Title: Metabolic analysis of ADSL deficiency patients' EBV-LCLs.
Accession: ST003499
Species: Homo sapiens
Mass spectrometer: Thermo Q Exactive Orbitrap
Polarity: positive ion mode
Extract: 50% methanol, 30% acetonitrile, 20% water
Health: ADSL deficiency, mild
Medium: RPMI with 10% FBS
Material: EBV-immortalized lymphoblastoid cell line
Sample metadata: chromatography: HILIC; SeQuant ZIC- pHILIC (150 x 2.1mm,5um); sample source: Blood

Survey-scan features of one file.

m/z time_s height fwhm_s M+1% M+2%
212.179 793 1.1e5 29 - -
231.134 793 9.2e4 266 - -
214.107 793 8.0e4 39 - -
623.317 794 3.0e5 24 - -
212.064 794 2.2e5 25 - -
251.175 794 1.5e5 75 - -
262.897 794 1.4e5 13 - -
212.077 794 1.3e5 22 - -
262.051 794 8.8e4 37 - -
724.360 796 2.8e5 16 - -
844.752 796 2.5e5 28 - -
248.097 796 2.4e5 38 - -
175.144 796 1.6e5 13 - -
263.087 796 1.6e5 9 - -
206.102 796 1.5e5 96 - -
623.067 796 1.4e5 11 - -
342.202 796 1.3e5 37 - -
529.970 796 1.3e5 15 - -
142.939 796 1.0e5 10 - -
257.149 797 1.7e5 173 - -
830.506 797 1.4e5 20 - -
766.545 797 1.1e5 8 - -
619.192 798 1.4e5 18 - -
830.675 798 1.1e5 9 - -
610.184 798 9.1e4 34 - -
194.081 798 8.4e4 42 - -
712.792 799 2.2e5 19 - -
315.158 799 2.2e5 62 - -
249.072 799 1.6e5 8 - -
139.087 799 1.6e5 40 - -
113.071 799 1.0e5 154 - -
126.091 799 8.8e4 18 - -
101.107 799 8.6e4 158 - -
225.123 799 8.1e4 24 - -
98.984 801 4.2e5 14 - -
194.118 801 3.4e5 165 - -
105.074 801 2.6e5 159 - -
173.081 801 1.2e5 111 - -
131.082 801 1.1e5 158 - -
707.931 801 1.1e5 9 - -
162.076 801 1.1e5 340 - -
86.096 801 1.0e5 19 - -
124.076 801 9.0e4 32 - -
212.012 801 8.8e4 25 - -
526.431 801 8.0e4 35 - -
830.422 802 2.2e5 39 - -
705.937 802 9.9e4 6 - -
623.193 803 2.1e5 15 - -
112.039 803 8.2e4 20 - -
271.166 804 8.2e4 99 - -
175.108 806 8.4e4 34 - -
132.077 807 7.0e5 5 - -
112.051 807 2.9e5 48 - -
137.059 807 1.9e5 11 - -
162.112 807 1.5e5 20 - -
164.057 807 1.2e5 33 - -
118.061 807 1.1e5 27 - -
177.087 807 9.3e4 151 - -
212.059 807 9.0e4 11 - -
212.128 808 1.8e5 22 - -
714.893 808 1.6e5 52 - -
118.090 808 1.5e5 14 - -
270.148 808 1.5e5 93 - -
712.935 808 1.2e5 38 - -
830.755 810 3.8e5 35 - -
714.725 810 3.6e5 8 - -
480.843 810 1.2e5 37 - -
617.823 810 9.7e4 13 - -
306.181 810 8.5e4 39 - -
262.907 811 6.5e5 117 - -
382.866 811 2.2e5 84 - -
766.853 811 1.4e5 9 - -
300.892 811 7.9e4 69 - -
310.009 812 1.1e5 9 - -
268.104 813 1.6e5 139 - -
172.133 813 1.0e5 287 - -
779.427 815 2.0e5 10 - -
714.474 815 2.0e5 19 - -
246.110 815 1.4e5 32 - -
364.202 815 9.9e4 8 - -
109.101 815 8.0e4 19 - -
86.060 816 5.1e5 115 - -
103.087 816 1.8e5 16 - -
623.693 816 1.8e5 13 - -
142.123 816 1.1e5 288 - -
164.128 818 8.1e5 19 - -
212.078 818 1.1e5 19 - -
712.006 820 1.1e5 18 - -
223.133 820 8.6e4 32 - -
212.106 821 2.2e5 23 - -
139.050 821 1.5e5 139 - -
242.158 821 8.0e4 11 - -
779.700 822 1.7e5 14 - -
779.610 822 1.6e5 31 - -
295.166 822 8.5e4 88 - -
249.144 822 7.9e4 15 - -
98.984 823 3.8e5 32 - -
714.642 823 3.2e5 38 - -
714.810 823 3.0e5 10 - -
714.558 823 2.9e5 10 - -
